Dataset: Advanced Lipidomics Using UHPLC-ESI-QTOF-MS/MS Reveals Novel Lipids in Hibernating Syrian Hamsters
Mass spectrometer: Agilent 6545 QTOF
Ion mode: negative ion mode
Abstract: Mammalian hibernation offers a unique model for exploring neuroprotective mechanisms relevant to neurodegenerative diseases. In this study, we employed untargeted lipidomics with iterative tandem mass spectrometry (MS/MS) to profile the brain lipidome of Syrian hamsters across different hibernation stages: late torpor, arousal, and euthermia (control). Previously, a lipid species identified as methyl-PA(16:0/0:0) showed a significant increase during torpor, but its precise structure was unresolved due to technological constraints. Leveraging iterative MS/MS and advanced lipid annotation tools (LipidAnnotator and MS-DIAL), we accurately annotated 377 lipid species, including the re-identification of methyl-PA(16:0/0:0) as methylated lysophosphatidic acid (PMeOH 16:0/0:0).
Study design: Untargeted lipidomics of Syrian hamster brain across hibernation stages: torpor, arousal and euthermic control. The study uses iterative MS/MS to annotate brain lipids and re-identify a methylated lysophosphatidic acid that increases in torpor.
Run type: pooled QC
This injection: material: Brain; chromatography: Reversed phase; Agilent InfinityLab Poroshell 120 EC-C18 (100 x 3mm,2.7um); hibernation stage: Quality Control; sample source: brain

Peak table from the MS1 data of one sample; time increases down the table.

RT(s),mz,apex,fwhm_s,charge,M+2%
666,942.569,1.1e3,13,-,-
666,1054.644,9.9e2,6,1,-
666,1050.619,9.0e2,14,1,-
666,972.641,3.2e3,7,1,22
666,1028.540,1.5e3,10,-,-
666,845.581,9.4e2,10,-,-
666,843.610,7.7e2,7,-,-
666,895.575,7.4e2,11,1,-
667,906.633,1.9e3,15,1,-
667,306.217,1.2e3,13,-,-
667,482.298,1.5e3,19,-,-
668,886.614,4.2e3,16,1,-
668,115.920,1.8e3,40,-,-
668,313.237,7.9e2,6,-,-
669,844.578,1.8e3,10,-,-
669,817.561,8.7e2,11,-,-
669,221.154,7.5e2,29,-,-
669,841.602,4.0e3,10,1,-
669,470.278,3.9e3,60,1,-
669,521.274,1.8e3,62,1,-
670,519.281,1.4e3,30,-,-
670,582.369,1.4e3,22,1,-
670,1472.148,9.2e2,6,1,63
670,1098.625,8.8e2,7,-,-
671,468.281,6.3e3,25,-,-
671,837.626,4.5e3,7,1,-
671,994.640,3.6e3,7,1,21
671,810.594,2.3e3,6,-,-
671,1016.623,2.1e3,6,1,23
671,441.261,1.9e3,20,-,-
671,815.617,1.3e3,7,-,-
671,1097.807,1.1e3,6,1,-
671,854.577,1.1e3,7,-,-
671,900.562,1.0e3,7,-,-
671,867.597,1.0e3,28,1,-
671,1038.562,9.2e2,7,-,-
671,101.060,9.2e2,32,-,-
671,768.553,5.2e3,7,1,-
671,816.617,4.6e3,7,1,18
671,855.632,4.6e3,6,-,-
671,956.560,2.8e3,6,1,-
671,934.619,2.2e3,6,1,27
671,840.575,1.0e3,55,-,-
672,902.565,5.3e3,6,1,-
672,870.645,4.3e3,7,1,18
672,852.617,4.2e3,7,1,18
672,898.676,3.8e3,7,1,16
672,1077.839,1.1e3,6,-,-
672,1110.819,1.1e3,7,1,-
672,869.648,9.7e2,7,-,-
672,710.564,8.8e2,14,-,-
672,850.546,2.4e3,7,1,95
672,1048.805,2.1e3,7,1,30
672,1096.805,1.4e3,8,-,-
672,700.584,1.3e3,4,-,-
672,1082.789,1.3e3,6,1,-
672,1564.175,8.1e2,4,1,-
672,855.583,7.7e2,7,-,-
673,1062.820,1.7e3,7,1,32
673,914.645,1.7e3,9,1,-
673,1136.557,1.1e3,12,1,-
673,790.310,8.7e2,23,-,-
673,422.299,7.7e2,8,-,-
673,756.554,1.0e3,10,1,-
673,1090.847,9.0e2,6,1,-
673,1054.884,7.8e2,6,-,-
674,924.692,2.7e3,5,1,-
674,1076.835,1.8e3,8,-,-
674,960.635,1.5e3,7,1,-
674,730.288,1.3e3,12,-,-
674,271.227,1.3e3,11,-,-
674,906.535,9.5e2,12,-,-
674,304.046,9.3e2,15,-,-
674,102.931,9.1e2,40,-,-
674,1080.901,8.1e2,3,-,-
674,932.544,7.5e2,6,-,-
674,1498.164,6.0e3,5,1,44
674,972.552,5.8e3,11,1,20
674,842.632,4.7e3,5,1,19
674,928.582,4.6e3,5,1,-
674,896.659,4.1e3,4,1,-
674,1054.555,2.7e3,11,1,23
674,1020.656,2.4e3,7,1,-
674,648.286,2.4e3,23,1,-
674,1074.821,2.2e3,5,1,-
674,1122.821,1.5e3,4,1,-
674,1042.638,1.4e3,8,1,-
674,895.662,1.2e3,4,-,-
674,1108.805,1.2e3,5,1,-
674,917.552,1.1e3,10,-,-
674,826.469,8.2e2,5,-,-
674,823.629,7.9e2,3,-,-
674,396.392,7.4e2,18,-,-
675,881.648,4.5e3,5,-,-
675,811.526,2.3e3,10,1,-
675,1088.836,2.2e3,4,1,-
675,876.559,2.1e3,7,1,87
675,1102.852,1.7e3,4,1,-
675,566.283,1.7e3,25,1,-
675,1136.836,1.2e3,4,1,-
